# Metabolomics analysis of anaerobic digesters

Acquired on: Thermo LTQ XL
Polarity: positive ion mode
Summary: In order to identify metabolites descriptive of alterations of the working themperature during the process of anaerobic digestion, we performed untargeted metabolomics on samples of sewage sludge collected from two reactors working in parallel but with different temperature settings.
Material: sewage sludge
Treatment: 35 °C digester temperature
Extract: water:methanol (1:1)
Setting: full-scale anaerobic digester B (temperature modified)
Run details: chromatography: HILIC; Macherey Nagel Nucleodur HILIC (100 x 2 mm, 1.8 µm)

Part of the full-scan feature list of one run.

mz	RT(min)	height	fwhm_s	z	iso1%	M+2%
269.007	10.88	6.0e4	8	-	-	-
269.013	10.88	3.1e4	23	-	-	-
187.032	10.88	2.4e4	10	-	-	-
164.029	10.88	1.6e4	15	-	-	-
194.679	10.88	1.2e4	8	-	-	-
162.950	10.91	5.6e4	58	-	-	-
105.008	10.91	4.9e4	5	-	-	-
186.976	10.91	2.9e4	28	-	-	-
165.016	10.91	2.8e4	5	-	-	-
156.042	10.91	2.5e4	11	-	-	-
165.009	10.91	2.2e4	8	-	-	-
183.964	10.91	1.8e4	6	-	-	-
246.923	10.92	2.3e5	12	-	-	-
492.932	10.92	4.4e4	10	-	-	-
164.920	10.94	4.0e5	14	-	-	-
328.926	10.94	1.4e5	10	-	-	-
187.007	10.94	2.7e4	8	-	-	-
158.912	10.94	1.6e4	12	-	-	-
428.054	10.94	1.4e4	10	-	-	-
410.929	10.95	6.0e4	12	-	-	-
186.978	10.95	2.5e4	7	-	-	-
144.934	10.95	1.3e4	10	-	-	-
186.992	10.97	1.7e5	18	-	-	-
88.075	10.97	4.7e4	10	-	-	-
350.995	10.97	2.9e4	8	-	-	-
224.941	10.97	1.7e4	19	-	-	-
284.869	10.97	1.4e4	6	-	-	-
286.118	10.98	3.5e4	10	-	-	-
530.981	10.98	2.9e4	17	-	-	-
106.971	10.98	2.5e4	33	-	-	-
164.948	10.98	2.5e4	8	-	-	-
104.994	11.00	2.6e5	3	-	-	-
104.996	11.00	1.0e5	4	-	-	-
268.993	11.00	6.8e4	7	-	-	-
104.997	11.00	6.0e4	8	-	-	-
105.023	11.00	5.8e4	22	-	-	-
187.004	11.00	4.2e4	4	-	-	-
325.073	11.00	3.1e4	8	-	-	-
203.972	11.00	1.9e4	5	-	-	-
128.953	11.01	5.3e4	37	-	-	-
